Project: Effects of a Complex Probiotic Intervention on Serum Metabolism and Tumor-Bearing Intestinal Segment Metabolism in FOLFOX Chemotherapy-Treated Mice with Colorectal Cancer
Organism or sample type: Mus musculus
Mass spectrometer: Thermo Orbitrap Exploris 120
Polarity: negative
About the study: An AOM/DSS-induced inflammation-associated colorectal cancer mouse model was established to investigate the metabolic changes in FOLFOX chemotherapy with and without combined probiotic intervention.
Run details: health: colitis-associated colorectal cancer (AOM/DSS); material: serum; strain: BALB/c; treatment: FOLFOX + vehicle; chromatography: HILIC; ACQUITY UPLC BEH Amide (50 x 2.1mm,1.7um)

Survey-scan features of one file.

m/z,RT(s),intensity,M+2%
319.046,12,8.6e6,-
94.980,12,6.0e6,-
188.985,13,1.4e8,4
201.022,13,1.0e8,5
117.020,13,4.1e7,-
349.000,13,3.0e7,-
493.333,13,2.0e7,-
335.058,13,7.6e6,-
293.177,13,5.3e6,-
245.011,13,4.4e6,-
204.980,13,3.2e6,-
509.327,13,2.6e6,-
109.029,13,2.3e6,-
172.990,14,9.7e8,4
465.302,14,9.4e8,3
187.006,14,2.9e8,5
321.042,14,1.7e8,4
479.317,14,3.7e7,-
333.005,14,3.7e7,-
203.001,14,2.3e7,-
477.302,14,1.8e7,-
265.146,14,1.3e7,-
505.333,14,1.1e7,-
463.286,14,1.0e7,-
337.037,14,9.0e6,-
363.016,14,7.9e6,-
491.317,14,6.8e6,-
173.990,14,5.9e6,-
245.047,14,5.7e6,-
153.018,14,5.4e6,-
353.031,14,4.7e6,-
309.172,14,3.0e6,-
311.167,14,8.7e7,-
325.182,14,7.4e7,-
339.198,14,3.7e7,-
297.151,14,3.4e7,-
678.310,14,8.0e6,-
481.296,14,4.5e6,-
212.001,15,6.0e9,4
425.009,15,3.8e7,9
79.957,15,2.5e7,5
291.957,15,1.8e7,-
132.045,15,1.5e7,-
79.955,15,1.4e7,-
188.001,15,9.5e6,-
80.965,15,9.4e6,-
126.904,15,4.6e6,-
302.055,15,3.9e6,-
602.443,16,1.8e7,-
574.448,16,1.6e7,-
470.067,16,1.5e7,-
303.051,16,1.5e7,-
112.985,16,1.0e7,-
425.162,16,1.0e7,-
677.532,16,1.0e7,-
498.098,16,9.8e6,-
223.027,16,9.3e6,-
462.965,16,9.3e6,24
616.459,16,7.3e6,-
675.517,16,6.9e6,-
233.011,16,6.7e6,-
400.032,16,5.5e6,-
1012.766,16,4.3e6,-
723.516,16,3.6e6,-
1010.749,16,3.2e6,-
294.003,16,3.0e6,-
206.996,16,2.3e6,-
653.298,16,3.7e7,-
217.016,16,2.6e7,-
413.197,16,2.3e7,-
859.618,16,5.5e6,-
699.516,16,5.2e6,-
247.027,16,5.0e6,-
986.750,16,4.2e6,-
211.133,16,3.5e6,-
257.138,16,3.0e6,-
279.994,16,2.8e6,-
473.216,17,7.2e7,-
239.127,17,5.6e7,-
158.060,17,2.9e7,-
218.995,17,2.3e6,-
195.138,18,4.5e7,-
427.177,18,2.9e7,-
367.356,18,7.6e6,-
227.996,18,5.0e6,-
281.247,18,1.6e9,-
327.231,18,9.6e8,-
303.231,18,5.3e8,-
561.486,18,1.0e8,-
329.247,18,8.4e7,-
563.502,18,8.2e7,-
559.470,18,6.0e7,-
309.278,18,5.5e7,-
537.486,18,5.1e7,-
305.247,18,5.0e7,-
535.470,18,4.6e7,-
137.024,18,4.5e7,-
293.174,18,4.1e7,-
331.263,18,3.7e7,-
301.215,18,3.7e7,-
